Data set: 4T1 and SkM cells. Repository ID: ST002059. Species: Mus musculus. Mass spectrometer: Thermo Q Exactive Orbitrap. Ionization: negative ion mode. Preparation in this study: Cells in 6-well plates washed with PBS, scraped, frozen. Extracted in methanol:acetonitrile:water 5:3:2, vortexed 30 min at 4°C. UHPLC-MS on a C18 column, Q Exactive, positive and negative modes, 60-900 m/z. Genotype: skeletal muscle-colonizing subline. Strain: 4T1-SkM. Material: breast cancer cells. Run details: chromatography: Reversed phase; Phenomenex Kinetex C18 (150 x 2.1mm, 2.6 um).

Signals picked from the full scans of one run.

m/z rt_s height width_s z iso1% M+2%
490.824 41 2.3e5 2 - - -
540.751 41 2.3e5 1 - - -
232.897 41 2.2e5 2 - - -
300.885 41 2.2e5 2 - - -
380.873 41 2.0e5 3 - - -
480.795 41 2.0e5 1 - - -
145.061 41 1.9e5 3 - - -
436.852 41 1.7e5 2 - - -
358.845 41 1.7e5 1 - - -
438.849 41 1.6e5 2 - - -
550.780 41 1.6e5 1 - - -
246.960 41 1.6e5 4 - - -
506.837 41 1.5e5 2 - - -
372.841 41 1.4e5 3 - - -
548.782 41 1.4e5 1 - - -
608.738 41 1.4e5 1 - - -
118.930 41 1.4e5 3 - - -
290.903 41 1.4e5 4 - - -
186.956 41 1.3e5 2 - - -
85.003 41 1.3e5 63 - - -
504.840 41 1.3e5 2 - - -
186.938 41 1.3e5 4 - - -
564.796 41 1.3e5 1 - - -
312.865 41 1.3e5 2 - - -
438.832 41 1.2e5 2 - - -
314.882 41 1.2e5 2 - - -
552.775 41 1.2e5 1 - - -
392.910 41 1.1e5 2 - - -
238.932 41 2.7e6 5 1 4 31
252.947 41 8.3e5 4 - - -
432.865 41 3.6e5 4 - - -
334.951 41 2.7e5 3 - - -
434.862 41 2.2e5 3 - - -
492.821 41 1.8e5 2 - - -
448.878 41 1.7e5 3 - - -
82.953 41 1.6e5 4 - - -
514.868 41 1.5e5 4 - - -
306.919 42 2.3e6 5 1 4 30
320.935 42 1.0e6 4 - - -
254.926 42 6.9e5 5 - - -
322.932 42 2.9e5 4 - - -
500.853 42 2.2e5 5 - - -
402.938 42 2.2e5 3 - - -
470.925 42 2.1e5 3 - - -
568.840 42 1.8e5 4 - - -
582.856 42 1.4e5 3 - - -
268.942 42 1.3e5 3 - - -
502.850 42 1.3e5 5 - - -
570.838 42 1.2e5 4 - - -
650.844 42 1.2e5 3 - - -
336.930 42 1.1e5 3 - - -
516.865 42 1.1e5 3 - - -
374.907 43 1.2e6 4 1 6 30
388.923 43 7.3e5 3 1 7 32
276.992 43 7.0e5 3 1 8 -
456.910 43 5.1e5 3 1 10 33
322.914 43 4.1e5 5 - - -
209.004 43 3.0e5 3 - - -
538.913 43 2.0e5 3 - - -
358.995 43 1.7e5 3 - - -
606.901 43 1.5e5 3 - - -
291.008 43 1.2e5 3 - - -
636.828 43 1.1e5 4 - - -
127.000 43 7.6e6 5 1 3 1
141.016 43 9.3e5 4 - - -
112.984 43 3.4e7 5 1 2 1
180.972 43 4.4e6 4 1 4 1
330.964 43 2.9e6 3 1 7 2
262.976 43 2.8e6 3 1 6 1
398.951 43 2.1e6 2 1 8 2
466.938 43 1.5e6 2 1 9 4
194.988 43 1.4e6 3 1 4 -
534.926 43 1.0e6 2 1 10 4
344.979 43 8.9e5 2 1 7 -
442.894 43 7.7e5 4 1 7 33
412.967 43 7.0e5 2 1 9 -
602.914 43 7.0e5 2 1 12 -
480.954 43 6.1e5 2 1 11 -
510.881 43 5.6e5 4 1 8 31
548.942 43 5.1e5 2 1 11 -
524.897 43 4.2e5 3 - - -
578.869 43 3.9e5 3 1 12 35
592.885 43 3.8e5 3 1 13 31
616.929 43 3.5e5 2 1 13 -
414.925 43 2.2e5 3 - - -
660.873 43 2.2e5 3 1 25 35
390.901 43 2.1e5 4 - - -
482.912 43 2.0e5 3 - - -
684.917 43 1.9e5 2 - - -
426.982 43 1.9e5 2 - - -
494.970 43 1.8e5 2 - - -
728.861 43 1.7e5 3 - - -
562.957 43 1.6e5 2 - - -
526.895 43 1.4e5 3 - - -
630.945 43 1.4e5 2 - - -
458.889 43 1.3e5 4 - - -
248.960 44 7.9e6 3 1 4 2
316.948 44 6.1e6 3 1 5 2
384.936 44 3.4e6 3 1 7 2
452.923 44 2.0e6 3 1 8 3
